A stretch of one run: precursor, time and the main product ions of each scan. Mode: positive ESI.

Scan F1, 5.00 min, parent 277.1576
105.924 88; 109.099 88; 124.970 70; 128.988 52; 131.003 78; 151.035 100; 159.033 100; 160.139 78; 182.094 76; 235.072 94; 261.191 20; 261.227 58; 264.900 62; 273.790 82; 275.108 58; 275.158 78

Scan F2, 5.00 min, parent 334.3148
113.063 42; 126.082 47; 179.067 42; 209.193 61; 223.091 100; 243.227 35; 254.154 39; 280.260 34; 286.843 37; 288.240 37; 298.008 37; 298.273 50; 316.229 47; 316.285 38; 317.290 69; 329.191 42; 332.188 41; 332.310 41

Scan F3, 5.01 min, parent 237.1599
98.985 56; 131.000 96; 155.105 65; 163.077 78; 187.845 13; 194.193 65; 195.098 76; 197.060 93; 199.200 82; 203.073 84; 203.941 67; 207.034 100; 209.083 15; 235.124 65

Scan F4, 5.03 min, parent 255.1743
98.961 32; 131.017 46; 145.105 29; 149.129 30; 173.018 40; 179.139 28; 181.129 37; 195.099 29; 195.137 30; 195.176 24; 202.121 24; 208.054 30; 209.115 100; 209.144 37; 210.114 29; 214.248 32; 227.123 24; 235.179 25

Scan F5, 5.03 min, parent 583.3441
139.073 53; 212.023 55; 219.111 51; 267.247 49; 305.141 46; 318.185 57; 321.206 51; 326.268 55; 327.288 58; 387.187 47; 432.722 52; 507.603 48; 563.663 52; 577.812 62; 580.383 49; 581.252 97; 581.328 100; 581.355 70

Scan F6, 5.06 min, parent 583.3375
151.109 53; 179.107 48; 218.165 54; 251.137 49; 267.136 51; 273.717 55; 322.184 51; 338.196 68; 361.316 56; 387.140 55; 389.206 61; 411.927 53; 519.332 53; 569.309 56; 576.841 52; 580.363 65; 581.311 80; 581.342 100

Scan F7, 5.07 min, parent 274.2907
117.974 18; 120.097 19; 123.120 21; 132.960 19; 147.080 17; 150.144 20; 159.121 21; 177.009 18; 187.982 21; 204.186 19; 210.121 21; 212.237 20; 217.025 18; 223.960 18; 248.074 19; 256.263 100; 257.270 33; 272.300 23

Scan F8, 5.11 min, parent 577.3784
158.019 58; 160.072 39; 215.060 55; 230.143 52; 243.172 47; 245.146 42; 275.168 43; 296.163 40; 303.215 41; 314.191 44; 338.298 48; 393.925 45; 407.247 45; 501.221 47; 542.380 47; 575.283 65; 575.312 52; 575.346 100

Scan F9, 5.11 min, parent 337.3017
210.075 34; 223.142 32; 258.926 31; 270.982 47; 275.115 37; 276.047 34; 277.219 44; 293.140 44; 294.112 43; 310.666 49; 314.162 63; 317.178 46; 319.216 34; 319.280 31; 327.144 39; 335.178 94; 335.226 100; 335.306 36

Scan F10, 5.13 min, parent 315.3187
98.973 12; 153.025 13; 213.070 18; 221.039 22; 223.094 16; 227.083 25; 227.935 19; 229.097 19; 231.183 19; 245.081 17; 248.237 20; 254.248 100; 277.142 17; 277.215 21; 295.195 13; 295.277 14; 298.284 17; 313.105 22

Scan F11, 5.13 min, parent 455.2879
189.083 65; 231.025 72; 253.051 86; 261.143 98; 271.264 90; 294.102 65; 323.103 83; 329.123 67; 353.846 84; 369.705 69; 373.195 100; 380.175 81; 397.265 79; 415.213 67; 435.330 69; 439.229 65; 452.135 83; 453.223 71

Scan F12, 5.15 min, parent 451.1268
119.092 100; 165.091 61; 169.096 69; 230.983 81; 308.289 69; 323.228 64; 334.175 63; 341.244 63; 359.186 69; 369.120 67; 391.908 73; 392.295 66; 393.210 90; 404.713 67; 412.897 67; 413.253 67; 449.249 100; 449.295 69

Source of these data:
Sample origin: Homo sapiens
Instrument: maXis
Sample: method: electrospray ionization (positive), C18 reverse phase, maXis Impact; clinical group: healthy; material: skin swab; extract: ethanol-water (1:1)
Title: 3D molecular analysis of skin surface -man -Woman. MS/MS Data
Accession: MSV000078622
